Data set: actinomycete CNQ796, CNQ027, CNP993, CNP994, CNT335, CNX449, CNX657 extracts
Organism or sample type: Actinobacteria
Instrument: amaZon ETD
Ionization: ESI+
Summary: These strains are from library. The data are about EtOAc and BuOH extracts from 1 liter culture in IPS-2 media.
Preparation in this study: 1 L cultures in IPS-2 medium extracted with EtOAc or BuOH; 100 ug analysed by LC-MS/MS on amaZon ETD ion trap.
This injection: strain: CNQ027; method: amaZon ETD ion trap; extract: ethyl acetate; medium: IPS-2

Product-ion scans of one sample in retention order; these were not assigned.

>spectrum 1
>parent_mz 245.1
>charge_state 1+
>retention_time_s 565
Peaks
[120.5,0.587]  [181.3,0.222]  [198.1,0.299]  [216.6,0.195]
[217.3,1.000]  [217.5,0.198]  [226.0,0.646]  [227.1,0.267]
[228.1,0.194]  [229.0,0.202]
//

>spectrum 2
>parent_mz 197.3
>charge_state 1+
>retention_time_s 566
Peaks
[153.4,0.455]  [155.3,0.467]  [157.2,0.471]  [164.3,0.424]
[169.4,0.785]  [174.6,0.398]  [178.3,1.000]  [179.2,0.746]
[180.3,0.960]  [181.2,0.339]
//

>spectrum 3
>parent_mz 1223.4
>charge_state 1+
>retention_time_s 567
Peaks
[716.0,0.103]  [878.0,0.305]  [1040.1,1.000]  [1040.4,0.038]
[1041.0,0.224]  [1223.2,0.456]
//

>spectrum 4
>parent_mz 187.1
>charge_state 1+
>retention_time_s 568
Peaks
[127.6,0.538]  [129.5,0.177]  [146.2,0.183]  [164.1,0.257]
[169.3,1.000]  [169.6,0.237]  [171.2,0.356]  [175.4,0.158]
[176.5,0.186]  [180.5,0.287]
//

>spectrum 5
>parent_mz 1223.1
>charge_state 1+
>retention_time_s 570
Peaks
[715.9,0.017]  [878.1,0.071]  [1040.1,0.322]  [1041.1,0.043]
[1223.0,1.000]  [1223.2,0.285]
//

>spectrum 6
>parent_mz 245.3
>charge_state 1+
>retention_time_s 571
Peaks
[120.5,0.472]  [130.5,0.117]  [181.2,0.142]  [189.3,0.112]
[200.3,0.136]  [217.2,1.000]  [223.5,0.094]  [226.2,0.221]
[227.2,0.182]  [229.2,0.176]
//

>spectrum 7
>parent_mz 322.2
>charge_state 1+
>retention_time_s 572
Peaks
[259.1,0.714]  [291.2,0.756]  [293.0,0.736]  [299.1,0.809]
[299.5,0.753]  [300.0,0.830]  [301.2,0.857]  [303.2,1.000]
[304.1,0.884]  [305.2,0.717]
//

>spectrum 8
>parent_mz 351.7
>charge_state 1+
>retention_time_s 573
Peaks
[305.7,0.369]  [311.0,0.123]  [314.7,0.304]  [315.2,0.116]
[329.3,1.000]  [329.6,0.230]  [330.3,0.207]  [333.1,0.105]
[341.7,0.180]  [342.2,0.134]
//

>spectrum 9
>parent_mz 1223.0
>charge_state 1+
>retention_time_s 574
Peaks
[716.1,0.040]  [878.1,0.100]  [1040.1,0.452]  [1041.1,0.074]
[1222.9,1.000]  [1223.2,0.283]
//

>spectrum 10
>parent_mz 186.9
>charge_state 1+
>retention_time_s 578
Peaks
[127.5,1.000]  [141.2,0.284]  [144.3,0.283]  [159.3,0.368]
[164.2,0.757]  [167.3,0.661]  [168.2,0.273]  [169.3,0.837]
[170.3,0.293]  [171.1,0.293]
//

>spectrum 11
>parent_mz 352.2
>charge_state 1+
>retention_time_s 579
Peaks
[305.6,0.324]  [306.2,0.124]  [314.7,0.401]  [315.2,0.130]
[329.3,1.000]  [329.6,0.136]  [330.4,0.327]  [333.2,0.124]
[341.6,0.245]  [342.2,0.127]
//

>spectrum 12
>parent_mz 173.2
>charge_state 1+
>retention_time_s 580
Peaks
[115.4,0.327]  [127.3,1.000]  [127.9,0.155]  [132.3,0.317]
[143.2,0.709]  [145.3,0.194]  [150.4,0.169]  [154.3,0.259]
[155.3,0.159]  [156.2,0.196]
//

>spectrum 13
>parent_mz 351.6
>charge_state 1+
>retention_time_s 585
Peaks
[284.2,0.207]  [293.2,0.117]  [305.6,0.291]  [306.1,0.161]
[311.1,0.139]  [314.7,0.263]  [329.3,1.000]  [329.6,0.174]
[341.7,0.278]  [342.2,0.149]
//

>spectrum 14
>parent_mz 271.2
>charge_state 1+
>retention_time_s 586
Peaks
[195.2,1.000]  [212.2,0.150]  [230.0,0.386]  [243.2,0.137]
[248.1,0.311]  [249.1,0.231]  [252.3,0.304]  [253.2,0.500]
[254.1,0.338]  [255.2,0.161]
//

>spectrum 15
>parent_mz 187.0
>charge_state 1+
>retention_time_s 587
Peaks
[115.5,0.182]  [127.5,0.883]  [136.2,0.300]  [142.1,0.183]
[143.4,0.245]  [162.4,0.186]  [164.2,0.699]  [167.3,0.363]
[168.3,0.304]  [169.3,1.000]
//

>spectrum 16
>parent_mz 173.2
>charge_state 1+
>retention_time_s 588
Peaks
[115.4,0.152]  [127.4,1.000]  [127.6,0.150]  [129.2,0.154]
[132.2,0.151]  [143.2,0.811]  [145.3,0.190]  [155.2,0.147]
[156.2,0.283]  [158.1,0.158]
//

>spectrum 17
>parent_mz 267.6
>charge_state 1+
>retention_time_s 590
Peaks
[193.3,0.286]  [223.1,0.232]  [226.1,0.220]  [233.2,0.280]
[244.0,1.000]  [248.1,0.420]  [249.2,0.550]  [250.1,0.463]
[251.2,0.562]  [259.9,0.248]
//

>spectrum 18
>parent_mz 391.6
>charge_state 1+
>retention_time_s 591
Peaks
[149.3,0.128]  [190.2,0.154]  [204.2,0.303]  [283.1,0.237]
[333.1,0.408]  [359.2,1.000]  [359.6,0.073]  [360.2,0.156]
[375.1,0.110]  [377.2,0.211]
//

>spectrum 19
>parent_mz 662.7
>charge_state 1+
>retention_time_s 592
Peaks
[314.2,0.181]  [461.3,0.172]  [501.3,0.111]  [626.4,0.633]
[627.4,0.247]  [628.4,0.092]  [643.4,0.104]  [644.4,1.000]
[644.6,0.106]  [645.3,0.280]
//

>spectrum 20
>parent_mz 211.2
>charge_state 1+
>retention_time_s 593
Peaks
[125.5,0.400]  [153.3,1.000]  [162.2,0.217]  [167.3,0.347]
[182.1,0.219]  [183.3,1.000]  [191.1,0.326]  [192.2,0.676]
[193.2,0.363]  [194.3,0.456]
//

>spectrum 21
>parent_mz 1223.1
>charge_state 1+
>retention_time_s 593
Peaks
[716.0,0.022]  [878.1,0.132]  [878.3,0.019]  [1040.1,0.349]
[1223.0,1.000]  [1223.2,0.220]
//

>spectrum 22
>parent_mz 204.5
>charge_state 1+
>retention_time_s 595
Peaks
[162.1,0.133]  [173.1,0.405]  [175.3,0.075]  [180.1,0.144]
[185.2,0.199]  [186.2,0.102]  [187.1,1.000]  [187.4,0.090]
[188.1,0.080]  [189.1,0.122]
//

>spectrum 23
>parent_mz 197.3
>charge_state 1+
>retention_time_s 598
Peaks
[155.2,0.258]  [158.4,0.201]  [169.4,1.000]  [178.2,0.287]
[179.2,0.482]  [180.3,0.224]  [182.6,0.200]  [183.2,0.267]
[188.2,0.246]  [189.8,0.197]
//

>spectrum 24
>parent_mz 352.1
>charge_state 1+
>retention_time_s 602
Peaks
[293.2,0.101]  [305.7,0.213]  [306.2,0.122]  [311.1,0.113]
[314.6,0.313]  [329.3,1.000]  [329.6,0.127]  [330.3,0.167]
[341.7,0.163]  [342.1,0.138]
//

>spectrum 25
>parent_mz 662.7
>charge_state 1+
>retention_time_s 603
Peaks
[296.2,0.057]  [314.2,0.223]  [461.3,0.160]  [501.3,0.091]
[519.3,0.053]  [626.4,0.528]  [627.3,0.217]  [643.4,0.090]
[644.4,1.000]  [645.3,0.288]
//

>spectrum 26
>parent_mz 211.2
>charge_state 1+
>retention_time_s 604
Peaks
[125.4,0.578]  [138.4,0.382]  [153.3,0.565]  [153.6,0.303]
[181.3,0.321]  [183.3,0.914]  [191.4,1.000]  [192.2,0.342]
[193.1,0.316]  [194.2,0.397]
//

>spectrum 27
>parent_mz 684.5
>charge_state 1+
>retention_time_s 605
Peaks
[485.3,0.092]  [569.3,0.046]  [611.3,0.035]  [641.4,1.000]
[641.7,0.102]  [642.3,0.373]  [642.6,0.027]  [643.3,0.083]
//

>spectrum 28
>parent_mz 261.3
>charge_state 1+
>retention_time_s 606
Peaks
[136.4,0.568]  [216.2,0.273]  [219.2,0.318]  [233.2,0.803]
[242.0,0.316]  [242.3,0.256]  [243.2,1.000]  [244.1,0.393]
[245.1,0.459]  [246.2,0.253]
//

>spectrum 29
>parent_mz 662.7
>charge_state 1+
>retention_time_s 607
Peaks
[296.2,0.080]  [314.3,0.216]  [461.3,0.136]  [501.3,0.121]
[626.4,0.683]  [627.3,0.287]  [643.4,0.090]  [644.3,1.000]
[644.6,0.093]  [645.3,0.330]
//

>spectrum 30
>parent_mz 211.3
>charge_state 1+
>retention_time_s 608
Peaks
[125.5,0.228]  [153.3,0.219]  [161.3,0.256]  [173.3,0.306]
[183.4,1.000]  [183.7,0.298]  [191.2,0.245]  [192.2,0.249]
[194.3,0.466]  [195.1,0.374]
//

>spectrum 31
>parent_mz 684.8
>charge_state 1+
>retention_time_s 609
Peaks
[413.2,0.027]  [485.3,0.091]  [569.3,0.034]  [611.3,0.037]
[612.4,0.021]  [641.4,1.000]  [641.7,0.112]  [642.3,0.364]
[642.6,0.030]  [643.3,0.083]
//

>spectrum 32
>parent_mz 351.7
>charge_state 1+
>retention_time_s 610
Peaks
[305.7,0.302]  [306.2,0.103]  [314.7,0.438]  [315.2,0.205]
[329.3,1.000]  [329.6,0.167]  [330.3,0.260]  [333.1,0.097]
[341.7,0.229]  [342.2,0.170]
//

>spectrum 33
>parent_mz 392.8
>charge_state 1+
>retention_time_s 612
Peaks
[126.4,0.081]  [190.2,0.171]  [204.2,0.400]  [283.2,0.095]
[333.1,0.274]  [359.2,1.000]  [360.2,0.147]  [375.1,0.097]
[376.2,0.071]  [377.2,0.133]
//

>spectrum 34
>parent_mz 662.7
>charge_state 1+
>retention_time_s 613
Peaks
[314.3,0.167]  [461.3,0.188]  [501.3,0.147]  [626.3,0.646]
[627.3,0.291]  [628.4,0.069]  [643.4,0.100]  [644.3,1.000]
[645.3,0.327]  [646.4,0.056]
//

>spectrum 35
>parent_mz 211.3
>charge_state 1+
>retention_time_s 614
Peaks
[125.3,0.147]  [153.4,0.435]  [155.4,0.157]  [173.3,0.135]
[181.3,0.214]  [183.3,1.000]  [191.2,0.118]  [192.2,0.241]
[193.4,0.130]  [194.2,0.231]
//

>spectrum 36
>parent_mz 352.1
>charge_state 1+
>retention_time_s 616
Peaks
[305.6,0.209]  [306.2,0.171]  [314.7,0.302]  [315.2,0.104]
[329.3,1.000]  [329.6,0.157]  [330.4,0.266]  [333.2,0.106]
[341.7,0.236]  [342.2,0.118]
//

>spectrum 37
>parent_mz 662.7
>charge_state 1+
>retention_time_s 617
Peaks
[296.2,0.076]  [314.2,0.202]  [443.3,0.070]  [461.3,0.186]
[501.3,0.121]  [626.4,0.632]  [627.3,0.248]  [643.4,0.069]
[644.4,1.000]  [645.3,0.340]
//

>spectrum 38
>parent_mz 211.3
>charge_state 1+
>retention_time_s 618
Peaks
[125.4,0.341]  [130.6,0.281]  [153.2,0.250]  [155.3,0.275]
[165.6,0.225]  [173.2,0.490]  [181.3,0.231]  [183.4,1.000]
[192.2,0.191]  [194.3,0.583]
//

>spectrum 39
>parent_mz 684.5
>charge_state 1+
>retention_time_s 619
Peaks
[485.3,0.098]  [569.3,0.038]  [611.3,0.031]  [641.4,1.000]
[641.7,0.132]  [642.3,0.379]  [642.6,0.034]  [643.3,0.083]
//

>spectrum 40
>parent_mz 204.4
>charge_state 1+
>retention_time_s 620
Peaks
[162.1,0.210]  [173.2,0.279]  [180.1,0.109]  [185.5,0.176]
[185.9,0.090]  [186.4,0.073]  [187.1,1.000]  [188.2,0.144]
[189.2,0.120]  [195.6,0.075]
//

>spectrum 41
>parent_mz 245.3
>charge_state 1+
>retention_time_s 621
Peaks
[120.5,0.237]  [181.2,0.302]  [217.2,1.000]  [217.5,0.149]
[218.2,0.130]  [226.1,0.374]  [227.1,0.193]  [228.2,0.152]
[229.3,0.224]  [236.0,0.109]
//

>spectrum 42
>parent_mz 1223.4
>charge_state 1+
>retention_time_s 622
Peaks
[858.1,0.046]  [878.0,0.342]  [1040.1,1.000]  [1041.1,0.127]
[1223.2,0.338]
//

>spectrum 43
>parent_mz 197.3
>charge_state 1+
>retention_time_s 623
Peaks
[119.5,0.218]  [158.3,0.209]  [159.2,0.203]  [166.3,0.230]
[169.3,0.783]  [171.5,0.233]  [174.1,0.312]  [178.3,1.000]
[179.3,0.618]  [180.4,0.533]
//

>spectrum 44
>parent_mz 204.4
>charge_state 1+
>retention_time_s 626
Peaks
[147.5,0.057]  [162.3,0.111]  [173.2,0.226]  [177.3,0.084]
[180.2,0.209]  [185.2,0.218]  [186.2,0.189]  [187.1,1.000]
[188.3,0.125]  [189.2,0.103]
//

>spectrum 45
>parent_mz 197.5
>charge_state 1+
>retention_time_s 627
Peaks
[153.5,0.167]  [155.2,0.513]  [161.3,0.267]  [163.4,0.270]
[169.3,0.648]  [169.5,0.307]  [174.9,0.207]  [178.3,1.000]
[179.3,0.647]  [180.1,0.187]
//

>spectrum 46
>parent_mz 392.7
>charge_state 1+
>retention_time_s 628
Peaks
[126.4,0.075]  [190.2,0.209]  [204.2,0.604]  [283.2,0.109]
[333.1,0.405]  [359.2,1.000]  [360.1,0.198]  [375.1,0.137]
[376.1,0.104]  [377.2,0.195]
//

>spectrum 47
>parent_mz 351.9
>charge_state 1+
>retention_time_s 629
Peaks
[305.7,0.368]  [306.2,0.215]  [314.6,0.413]  [315.2,0.144]
[329.4,1.000]  [329.6,0.172]  [330.3,0.249]  [334.1,0.106]
[341.6,0.189]  [342.2,0.290]
//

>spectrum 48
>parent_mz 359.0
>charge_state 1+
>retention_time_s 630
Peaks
[207.3,0.183]  [283.2,0.524]  [292.2,0.880]  [292.6,0.251]
[313.2,0.243]  [313.7,0.625]  [314.2,0.213]  [322.1,1.000]
[322.7,0.342]  [323.1,0.192]
//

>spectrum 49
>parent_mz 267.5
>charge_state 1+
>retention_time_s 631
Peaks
[136.5,0.532]  [211.2,0.386]  [226.0,1.000]  [233.2,0.350]
[239.2,0.414]  [244.0,0.594]  [248.2,0.358]  [249.2,0.704]
[250.2,0.371]  [251.2,0.525]
//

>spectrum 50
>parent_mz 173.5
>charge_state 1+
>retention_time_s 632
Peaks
[115.4,0.200]  [127.3,0.874]  [129.3,0.189]  [143.3,1.000]
[145.2,0.167]  [150.1,0.140]  [154.2,0.159]  [156.3,0.223]
[158.2,0.176]  [163.6,0.171]
//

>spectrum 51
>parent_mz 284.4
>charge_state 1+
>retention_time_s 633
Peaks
[130.5,0.874]  [153.4,0.501]  [207.2,0.734]  [240.1,0.348]
[247.3,0.382]  [265.2,0.979]  [265.5,0.346]  [266.1,0.313]
[267.1,1.000]  [268.0,0.309]
//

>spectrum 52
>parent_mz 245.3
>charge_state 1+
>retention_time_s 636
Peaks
[120.5,0.249]  [130.5,0.078]  [181.2,0.135]  [214.2,0.097]
[217.2,1.000]  [218.1,0.075]  [219.2,0.083]  [226.1,0.243]
[227.2,0.240]  [228.0,0.102]
//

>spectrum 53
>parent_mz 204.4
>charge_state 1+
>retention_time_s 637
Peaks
[162.1,0.148]  [163.2,0.126]  [167.3,0.087]  [173.2,0.225]
[180.2,0.096]  [185.1,0.146]  [186.2,0.117]  [187.1,1.000]
[188.1,0.191]  [189.2,0.219]
//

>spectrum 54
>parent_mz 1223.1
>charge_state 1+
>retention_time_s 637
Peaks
[715.9,0.017]  [878.0,0.138]  [1040.1,0.279]  [1223.0,1.000]
[1223.2,0.179]
//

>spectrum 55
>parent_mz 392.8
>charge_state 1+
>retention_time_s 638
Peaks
[186.3,0.077]  [190.3,0.308]  [204.2,0.730]  [333.1,0.182]
[334.2,0.085]  [359.2,1.000]  [360.3,0.220]  [374.1,0.083]
[375.1,0.149]  [377.2,0.208]
//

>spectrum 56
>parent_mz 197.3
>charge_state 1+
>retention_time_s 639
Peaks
[137.3,0.357]  [154.3,0.524]  [155.2,0.378]  [156.3,0.432]
[168.4,0.355]  [169.3,0.726]  [178.3,0.991]  [179.2,1.000]
[180.2,0.578]  [181.3,0.848]
//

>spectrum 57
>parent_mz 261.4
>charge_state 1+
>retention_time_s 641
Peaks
[136.4,0.700]  [155.3,0.249]  [231.3,0.351]  [233.2,0.899]
[242.1,0.943]  [243.1,1.000]  [243.4,0.284]  [244.2,0.847]
[245.2,0.800]  [252.1,0.248]
//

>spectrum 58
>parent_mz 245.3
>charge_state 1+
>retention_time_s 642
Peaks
[120.5,0.346]  [181.3,0.230]  [200.2,0.079]  [216.2,0.108]
[217.2,1.000]  [226.1,0.329]  [227.1,0.187]  [228.2,0.067]
[229.1,0.151]  [230.1,0.091]
//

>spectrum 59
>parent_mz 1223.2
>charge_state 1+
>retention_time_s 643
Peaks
[716.0,0.034]  [878.0,0.161]  [1040.0,0.427]  [1041.0,0.034]
[1223.0,1.000]  [1223.2,0.177]
//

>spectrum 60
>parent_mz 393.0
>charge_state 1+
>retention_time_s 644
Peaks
[190.2,0.262]  [204.2,0.800]  [205.2,0.105]  [283.2,0.078]
[333.2,0.289]  [359.2,1.000]  [360.2,0.190]  [373.2,0.096]
[375.1,0.164]  [377.2,0.187]
//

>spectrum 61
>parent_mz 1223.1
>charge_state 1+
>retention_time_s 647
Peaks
[716.0,0.025]  [878.1,0.134]  [1040.1,0.406]  [1041.1,0.060]
[1222.9,1.000]  [1223.2,0.240]
//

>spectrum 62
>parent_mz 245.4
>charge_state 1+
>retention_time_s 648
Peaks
[120.4,0.410]  [172.5,0.064]  [201.2,0.067]  [203.2,0.086]
[216.2,0.104]  [217.3,1.000]  [226.1,0.184]  [227.2,0.235]
[228.1,0.172]  [229.3,0.135]
//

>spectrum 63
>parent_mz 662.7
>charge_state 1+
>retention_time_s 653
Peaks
[314.2,0.199]  [461.3,0.144]  [501.3,0.088]  [626.4,0.619]
[627.3,0.270]  [628.3,0.060]  [643.4,0.087]  [644.4,1.000]
[645.3,0.293]  [646.4,0.071]
//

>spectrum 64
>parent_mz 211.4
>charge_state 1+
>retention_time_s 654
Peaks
[125.4,0.166]  [153.3,0.243]  [155.4,0.130]  [173.1,0.136]
[182.2,0.148]  [183.3,1.000]  [183.6,0.132]  [192.2,0.316]
[193.3,0.237]  [194.3,0.445]
//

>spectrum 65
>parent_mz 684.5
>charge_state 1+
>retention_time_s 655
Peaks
[485.3,0.100]  [486.3,0.025]  [569.3,0.047]  [570.4,0.022]
[611.3,0.030]  [641.4,1.000]  [641.7,0.142]  [642.3,0.384]
[642.6,0.032]  [643.3,0.081]
//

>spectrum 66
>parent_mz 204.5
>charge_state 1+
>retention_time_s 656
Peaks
[161.3,0.113]  [163.2,0.077]  [173.1,0.211]  [175.1,0.121]
[180.1,0.103]  [185.2,0.256]  [186.2,0.354]  [187.1,1.000]
[188.3,0.149]  [189.2,0.139]
//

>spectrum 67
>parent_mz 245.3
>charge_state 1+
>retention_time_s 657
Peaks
[120.5,0.202]  [181.3,0.076]  [189.3,0.068]  [200.2,0.068]
[203.2,0.072]  [217.2,1.000]  [218.3,0.096]  [226.1,0.178]
[227.1,0.176]  [229.2,0.056]
//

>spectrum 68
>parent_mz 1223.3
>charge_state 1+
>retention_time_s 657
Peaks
[716.0,0.040]  [878.1,0.120]  [1040.1,0.586]  [1041.1,0.025]
[1222.9,1.000]  [1223.2,0.290]
//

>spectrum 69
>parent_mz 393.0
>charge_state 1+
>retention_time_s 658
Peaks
[126.5,0.081]  [190.3,0.304]  [204.2,0.672]  [205.2,0.071]
[279.3,0.083]  [333.1,0.189]  [359.2,1.000]  [360.2,0.192]
[375.1,0.150]  [377.2,0.157]
//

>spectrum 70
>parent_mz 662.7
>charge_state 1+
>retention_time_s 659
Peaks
[296.3,0.068]  [314.3,0.200]  [461.3,0.161]  [501.3,0.100]
[626.4,0.647]  [627.3,0.242]  [643.4,0.067]  [644.4,1.000]
[644.7,0.064]  [645.3,0.299]
//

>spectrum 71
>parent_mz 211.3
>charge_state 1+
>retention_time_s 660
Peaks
[125.5,0.284]  [153.4,0.247]  [155.4,0.141]  [181.3,0.131]
[183.3,1.000]  [191.2,0.203]  [193.1,0.179]  [194.2,0.261]
[195.2,0.143]  [197.4,0.115]
//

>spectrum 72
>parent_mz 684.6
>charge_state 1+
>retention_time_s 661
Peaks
[485.3,0.083]  [486.3,0.032]  [569.3,0.038]  [611.3,0.054]
[612.3,0.025]  [641.4,1.000]  [641.7,0.165]  [642.3,0.425]
[642.6,0.032]  [643.3,0.096]
//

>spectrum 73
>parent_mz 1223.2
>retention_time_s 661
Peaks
[696.1,0.019]  [716.0,0.040]  [878.1,0.179]  [879.1,0.033]
[1040.1,0.521]  [1041.1,0.125]  [1222.9,1.000]  [1223.2,0.160]
//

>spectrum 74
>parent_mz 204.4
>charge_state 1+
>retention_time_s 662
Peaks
[145.3,0.158]  [161.3,0.184]  [162.1,0.130]  [173.1,0.153]
[180.0,0.119]  [185.3,0.189]  [186.3,0.258]  [187.1,1.000]
[188.2,0.167]  [189.2,0.268]
//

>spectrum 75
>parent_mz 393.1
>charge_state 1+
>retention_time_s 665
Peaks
[126.5,0.094]  [186.3,0.082]  [190.3,0.249]  [204.2,0.666]
[283.2,0.097]  [333.2,0.141]  [359.2,1.000]  [360.2,0.224]
[375.1,0.133]  [377.2,0.182]
//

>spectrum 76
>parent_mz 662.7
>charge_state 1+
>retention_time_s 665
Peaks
[296.2,0.074]  [314.2,0.224]  [461.3,0.100]  [501.3,0.076]
[626.3,0.570]  [627.3,0.201]  [643.4,0.073]  [644.4,1.000]
[645.3,0.241]  [646.4,0.065]
//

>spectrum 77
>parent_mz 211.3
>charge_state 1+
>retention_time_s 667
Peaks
[153.2,0.184]  [154.3,0.164]  [155.4,0.381]  [171.0,0.355]
[171.3,0.179]  [182.2,0.200]  [183.3,1.000]  [192.2,0.314]
[193.3,0.152]  [194.3,0.387]
//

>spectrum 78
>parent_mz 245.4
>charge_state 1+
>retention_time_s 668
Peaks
[120.5,0.315]  [181.2,0.113]  [200.2,0.138]  [217.2,1.000]
[217.6,0.159]  [218.2,0.076]  [226.1,0.160]  [227.2,0.180]
[228.4,0.066]  [229.3,0.115]
//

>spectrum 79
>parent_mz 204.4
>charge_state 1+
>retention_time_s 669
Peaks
[163.2,0.081]  [172.2,0.070]  [173.1,0.207]  [184.8,0.111]
[185.2,0.260]  [186.3,0.300]  [187.2,1.000]  [187.4,0.096]
[188.2,0.072]  [189.3,0.077]
//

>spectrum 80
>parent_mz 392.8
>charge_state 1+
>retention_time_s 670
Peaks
[126.5,0.063]  [190.2,0.248]  [204.2,0.510]  [283.2,0.095]
[333.1,0.102]  [359.2,1.000]  [360.2,0.198]  [375.1,0.098]
[376.2,0.039]  [377.2,0.157]
//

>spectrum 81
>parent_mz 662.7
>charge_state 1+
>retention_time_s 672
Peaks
[296.3,0.056]  [314.2,0.180]  [443.3,0.078]  [461.3,0.127]
[501.3,0.087]  [626.4,0.569]  [627.4,0.225]  [643.4,0.054]
[644.4,1.000]  [645.3,0.271]
//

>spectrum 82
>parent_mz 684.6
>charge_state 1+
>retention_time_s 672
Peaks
[485.3,0.091]  [486.3,0.025]  [569.3,0.049]  [611.3,0.066]
[641.4,1.000]  [641.7,0.148]  [642.3,0.341]  [642.6,0.049]
[643.3,0.074]
//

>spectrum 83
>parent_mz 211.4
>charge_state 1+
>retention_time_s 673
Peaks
[138.6,0.116]  [153.3,0.089]  [155.3,0.118]  [155.8,0.090]
[173.2,0.121]  [178.1,0.072]  [183.3,1.000]  [184.5,0.125]
[194.2,0.134]  [195.3,0.089]
//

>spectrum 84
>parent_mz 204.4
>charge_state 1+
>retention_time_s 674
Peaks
[147.5,0.093]  [173.1,0.123]  [177.2,0.071]  [180.2,0.100]
[182.6,0.068]  [184.1,0.076]  [185.3,0.229]  [186.3,0.145]
[187.1,1.000]  [189.2,0.248]
//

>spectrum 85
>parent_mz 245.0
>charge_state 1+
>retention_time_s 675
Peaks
[120.5,0.378]  [181.3,0.087]  [189.2,0.110]  [200.2,0.140]
[215.2,0.088]  [217.3,1.000]  [225.2,0.242]  [226.2,0.125]
[227.2,0.105]  [228.2,0.090]
//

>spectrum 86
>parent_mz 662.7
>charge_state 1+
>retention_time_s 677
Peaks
[314.3,0.247]  [461.3,0.179]  [501.3,0.098]  [519.3,0.055]
[626.4,0.647]  [627.4,0.229]  [628.4,0.071]  [643.4,0.085]
[644.4,1.000]  [645.3,0.309]
//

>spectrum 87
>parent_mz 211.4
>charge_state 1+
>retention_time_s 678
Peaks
[138.6,0.099]  [151.3,0.087]  [153.3,0.087]  [155.3,0.194]
[168.3,0.125]  [182.1,0.109]  [183.3,1.000]  [183.6,0.101]
[194.2,0.281]  [208.0,0.155]
//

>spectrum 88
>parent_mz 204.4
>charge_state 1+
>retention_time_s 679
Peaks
[147.5,0.102]  [159.2,0.145]  [162.3,0.089]  [173.4,0.165]
[175.2,0.198]  [176.2,0.096]  [185.3,0.195]  [186.3,0.398]
[187.1,1.000]  [189.2,0.591]
//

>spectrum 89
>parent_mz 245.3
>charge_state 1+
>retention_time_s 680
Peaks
[120.5,0.327]  [181.3,0.088]  [189.3,0.070]  [200.4,0.069]
[217.2,1.000]  [218.2,0.105]  [226.2,0.133]  [227.1,0.098]
[228.2,0.047]  [229.2,0.093]
//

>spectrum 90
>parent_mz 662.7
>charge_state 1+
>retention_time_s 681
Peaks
[296.3,0.065]  [314.2,0.209]  [443.3,0.063]  [461.3,0.169]
[501.3,0.107]  [626.4,0.584]  [627.4,0.280]  [643.4,0.086]
[644.4,1.000]  [645.3,0.274]
//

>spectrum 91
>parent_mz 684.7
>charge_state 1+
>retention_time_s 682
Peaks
[413.3,0.036]  [485.3,0.108]  [569.3,0.052]  [611.3,0.065]
[641.4,1.000]  [641.7,0.173]  [642.3,0.345]  [642.5,0.031]
[643.2,0.093]
//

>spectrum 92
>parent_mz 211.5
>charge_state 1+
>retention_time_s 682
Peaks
[138.4,0.089]  [150.5,0.064]  [155.4,0.102]  [166.6,0.045]
[173.3,0.048]  [178.3,0.051]  [179.6,0.050]  [183.3,1.000]
[193.3,0.139]  [194.2,0.246]
//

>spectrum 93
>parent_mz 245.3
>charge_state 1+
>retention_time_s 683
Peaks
[120.5,0.331]  [200.2,0.089]  [216.3,0.120]  [217.3,1.000]
[217.7,0.078]  [218.2,0.088]  [226.2,0.115]  [227.1,0.131]
[228.2,0.133]  [229.3,0.103]
//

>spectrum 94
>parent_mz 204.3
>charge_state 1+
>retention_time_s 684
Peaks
[147.4,0.118]  [156.5,0.080]  [158.6,0.101]  [159.2,0.197]
[161.3,0.160]  [162.2,0.111]  [185.2,0.177]  [186.2,0.352]
[187.1,1.000]  [189.2,0.459]
//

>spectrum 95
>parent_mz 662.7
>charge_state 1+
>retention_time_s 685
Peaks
[314.2,0.202]  [461.3,0.135]  [501.3,0.096]  [626.4,0.640]
[627.3,0.239]  [643.4,0.080]  [644.4,1.000]  [644.6,0.051]
[645.3,0.334]  [646.3,0.054]
//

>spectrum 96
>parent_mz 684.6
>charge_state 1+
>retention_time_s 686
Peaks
[413.3,0.031]  [485.3,0.103]  [486.3,0.029]  [569.4,0.034]
[611.3,0.055]  [641.4,1.000]  [641.7,0.118]  [642.3,0.355]
[642.6,0.026]  [643.3,0.084]
//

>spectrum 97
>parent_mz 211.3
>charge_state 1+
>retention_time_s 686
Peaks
[155.4,0.219]  [178.3,0.152]  [181.3,0.113]  [183.4,1.000]
[191.2,0.205]  [192.2,0.160]  [193.3,0.146]  [194.2,0.362]
[195.3,0.101]  [209.8,0.153]
//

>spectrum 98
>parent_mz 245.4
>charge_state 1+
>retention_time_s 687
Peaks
[120.5,0.376]  [120.8,0.071]  [200.3,0.152]  [216.3,0.044]
[217.2,1.000]  [218.2,0.051]  [226.2,0.049]  [227.2,0.125]
[229.2,0.065]  [230.3,0.054]
//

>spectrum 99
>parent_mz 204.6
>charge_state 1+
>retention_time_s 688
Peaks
[133.6,0.117]  [147.4,0.243]  [160.3,0.115]  [163.4,0.172]
[173.1,0.190]  [177.3,0.140]  [185.2,0.349]  [186.1,0.367]
[187.2,1.000]  [189.2,0.608]
//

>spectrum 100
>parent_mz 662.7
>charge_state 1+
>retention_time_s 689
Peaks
[296.2,0.053]  [314.2,0.218]  [461.3,0.148]  [462.3,0.053]
[501.3,0.097]  [583.4,0.053]  [626.3,0.551]  [627.4,0.275]
[644.4,1.000]  [645.3,0.287]
//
